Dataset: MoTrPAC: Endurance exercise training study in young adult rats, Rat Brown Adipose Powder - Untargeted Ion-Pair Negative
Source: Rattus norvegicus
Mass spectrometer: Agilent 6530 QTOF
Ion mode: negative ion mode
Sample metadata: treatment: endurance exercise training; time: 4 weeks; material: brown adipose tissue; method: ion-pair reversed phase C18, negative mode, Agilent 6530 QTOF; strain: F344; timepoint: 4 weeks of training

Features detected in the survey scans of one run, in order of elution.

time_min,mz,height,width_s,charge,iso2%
6.30,640.014,3.5e3,7,1,-
6.30,936.987,3.3e3,7,1,-
6.30,752.953,2.9e3,8,1,-
6.30,774.935,2.8e3,7,-,-
6.30,1040.983,2.7e3,7,1,-
6.30,943.004,2.3e3,7,1,-
6.32,59.015,2.5e3,6,-,-
6.32,204.965,2.3e3,3,-,-
6.35,477.032,3.7e3,12,-,-
6.40,1010.026,9.0e3,8,1,8
6.44,128.036,9.2e3,6,-,-
6.44,313.052,7.1e3,9,-,-
6.44,406.317,4.0e3,10,1,-
6.44,370.223,2.4e3,10,-,-
6.45,419.048,1.0e4,6,1,-
6.45,277.025,9.0e3,7,-,-
6.45,240.049,4.1e3,4,-,-
6.45,425.068,3.9e3,5,-,-
6.45,325.008,3.4e3,10,-,-
6.45,531.062,3.0e3,5,-,-
6.45,437.022,2.5e3,4,-,-
6.45,348.985,2.5e3,3,-,-
6.47,389.038,7.1e3,5,1,-
6.47,359.027,6.2e3,7,-,-
6.47,346.992,5.7e3,12,-,-
6.47,483.048,5.3e3,7,-,-
6.47,426.994,4.6e3,5,-,-
6.47,314.981,3.5e3,8,-,-
6.47,320.997,3.3e3,8,-,-
6.47,283.041,2.4e3,6,-,-
6.47,471.041,2.3e3,6,-,-
6.47,441.030,2.2e3,7,1,-
6.49,234.976,1.0e4,18,-,-
6.49,247.014,8.0e3,10,-,-
6.49,171.028,5.2e3,9,-,-
6.49,444.962,3.4e3,12,-,-
6.49,208.984,3.3e3,7,-,-
6.49,336.964,3.0e3,9,-,-
6.49,448.977,2.4e3,8,-,-
6.50,329.017,7.8e3,8,-,-
6.50,411.020,3.9e3,9,-,-
6.50,146.983,3.3e3,5,-,-
6.50,434.942,2.9e3,12,-,-
6.50,368.972,2.7e3,12,-,-
6.50,206.961,2.6e3,10,-,-
6.50,418.965,2.3e3,10,-,-
6.52,229.012,1.0e4,7,-,-
6.52,204.966,6.0e3,8,-,-
6.52,398.981,4.5e3,13,-,-
6.52,287.053,4.4e3,6,-,-
6.52,306.951,4.3e3,12,-,-
6.52,328.939,3.4e3,8,-,-
6.52,286.969,3.4e3,9,-,-
6.52,111.020,3.3e3,5,-,-
6.52,392.967,2.8e3,8,-,-
6.52,474.968,2.3e3,15,-,-
6.52,424.973,2.3e3,7,-,-
6.53,276.941,7.1e3,13,-,-
6.53,318.975,3.6e3,14,-,-
6.53,326.988,3.1e3,6,-,-
6.53,349.055,3.0e3,4,-,-
6.53,460.987,2.2e3,4,-,-
6.55,401.047,8.3e3,5,-,-
6.55,311.015,7.1e3,7,-,-
6.55,236.948,5.8e3,10,-,-
6.55,282.958,4.0e3,12,-,-
6.55,469.007,4.0e3,7,-,-
6.55,346.297,3.9e3,16,1,-
6.55,220.985,3.6e3,10,-,-
6.55,242.965,3.4e3,10,-,-
6.55,199.002,2.7e3,7,-,-
6.57,388.958,1.0e4,7,1,13
6.57,408.992,9.7e3,7,-,-
6.57,387.011,9.0e3,7,-,-
6.57,489.042,7.9e3,7,-,-
6.57,59.015,6.6e3,18,-,-
6.57,601.054,6.5e3,7,-,-
6.57,236.971,5.5e3,17,-,-
6.57,160.962,4.3e3,8,-,-
6.57,861.083,3.8e3,7,-,-
6.57,511.028,3.3e3,5,-,-
6.57,521.000,3.3e3,12,-,-
6.57,404.974,3.2e3,12,-,-
6.57,506.965,3.2e3,10,-,-
6.57,266.959,3.1e3,14,-,-
6.57,392.964,2.9e3,13,-,-
6.57,587.011,2.8e3,10,-,-
6.57,318.951,2.6e3,5,-,-
6.57,417.015,2.6e3,8,-,-
6.57,194.940,2.6e3,15,-,-
6.57,302.987,2.5e3,8,-,-
6.57,484.977,2.4e3,18,-,-
6.57,272.976,2.4e3,8,-,-
6.58,555.084,1.1e4,5,-,-
6.58,356.998,9.6e3,11,-,-
6.58,316.980,7.7e3,16,-,-
6.58,200.955,5.6e3,9,-,-
6.58,831.074,4.8e3,6,-,-
6.58,669.019,4.4e3,9,-,-
6.58,593.026,3.6e3,9,-,-
6.58,393.018,3.6e3,8,-,-
6.58,490.994,3.6e3,13,-,-
6.58,445.010,3.4e3,9,-,-
6.58,788.978,2.9e3,6,-,-
6.58,436.944,2.7e3,16,-,-
6.58,377.056,2.6e3,7,-,-
6.60,341.025,9.7e3,14,-,-
6.60,547.054,7.1e3,6,-,-
6.60,691.002,4.6e3,7,-,-
6.60,364.967,4.6e3,8,-,-
6.60,801.062,4.5e3,6,-,-
6.60,853.056,4.1e3,6,-,-
6.60,385.001,3.9e3,7,-,-
6.60,573.108,3.8e3,6,-,-
6.60,190.974,3.7e3,8,-,-
6.60,807.081,3.6e3,6,-,-
6.60,577.065,3.4e3,7,-,-
6.60,823.045,3.4e3,7,-,-
6.60,973.016,3.0e3,6,-,-
6.60,645.022,2.9e3,7,-,-
6.60,498.940,2.9e3,12,-,-
6.60,951.031,2.8e3,5,-,-
6.60,921.017,2.6e3,7,-,-
6.60,250.995,2.5e3,8,-,-
6.60,758.972,2.4e3,9,-,-
6.60,138.981,2.4e3,10,-,-
6.60,675.033,2.3e3,5,-,-
6.62,543.096,9.7e3,6,-,-
6.62,281.005,7.4e3,8,-,-
6.62,515.104,5.8e3,6,-,-
6.62,132.924,4.6e3,15,-,-
6.62,379.043,4.3e3,8,-,-
6.62,315.097,4.3e3,6,-,-
6.62,660.994,4.3e3,8,-,-
6.62,382.994,4.2e3,8,-,-
6.62,363.012,4.1e3,7,-,-
6.62,605.048,3.7e3,6,-,-
6.62,196.896,3.7e3,9,-,-
6.62,563.017,3.6e3,7,-,-
6.62,501.060,3.3e3,6,-,-
6.62,780.947,2.8e3,8,-,-
6.62,491.114,2.8e3,5,-,-
6.62,667.012,2.5e3,6,-,-
6.62,151.027,2.4e3,4,-,-
6.62,216.929,2.3e3,14,-,-
6.63,443.075,8.3e3,5,1,-
6.63,429.154,7.4e3,4,1,47
6.63,307.068,4.7e3,4,-,-
6.63,407.173,4.2e3,5,-,-
6.63,505.140,3.4e3,4,-,-
6.63,99.926,3.4e3,8,-,-
6.63,476.958,3.3e3,14,-,-
6.63,421.011,3.2e3,8,-,-
6.63,225.065,3.2e3,6,-,-
6.63,583.061,3.0e3,6,-,-
6.63,587.142,2.7e3,4,-,-
6.63,298.024,2.6e3,8,-,-
6.63,504.997,2.6e3,9,-,-
6.63,391.083,2.5e3,5,-,-
6.63,481.030,2.4e3,4,-,-
6.63,561.075,2.3e3,5,-,-
6.63,507.134,2.3e3,4,-,-
6.63,527.074,2.2e3,5,-,-
6.65,141.017,8.8e3,13,-,-
6.65,130.945,8.7e3,13,-,-
6.65,249.056,7.6e3,5,-,-
6.65,323.042,7.6e3,6,-,-
6.65,381.010,7.0e3,13,-,-
6.65,374.992,4.4e3,15,-,-
6.65,367.089,4.3e3,6,-,-
6.65,399.026,4.1e3,7,-,-
6.65,117.929,3.4e3,4,-,-
6.65,509.082,3.4e3,4,-,-
6.65,92.929,3.1e3,5,-,-
6.65,301.055,3.1e3,8,-,-
6.65,100.934,2.7e3,10,-,-
6.65,405.043,2.3e3,4,-,-
6.65,124.009,2.2e3,7,-,-
6.67,299.007,8.8e3,14,-,-
6.67,423.002,5.7e3,8,-,-
6.67,438.996,4.7e3,9,-,-
6.67,340.995,4.5e3,13,-,-
6.67,116.051,3.1e3,5,-,-
6.67,305.024,2.8e3,12,-,-
6.67,442.995,2.7e3,10,-,-
6.67,480.982,2.6e3,12,-,-
6.67,385.051,2.4e3,6,-,-
6.68,397.079,6.4e3,3,-,-
6.68,432.983,5.4e3,4,-,-
6.68,455.082,3.4e3,4,-,-
6.68,390.931,2.7e3,5,-,-
6.68,495.046,2.3e3,3,-,-
6.70,350.979,1.2e4,4,-,-
6.70,461.047,8.9e3,7,-,-
6.70,274.993,7.5e3,4,-,-
6.70,290.966,7.5e3,4,-,-
6.70,297.037,7.3e3,3,-,-
6.70,421.069,5.0e3,4,-,-
6.70,672.942,4.5e3,4,-,-
6.70,283.020,4.3e3,4,-,-
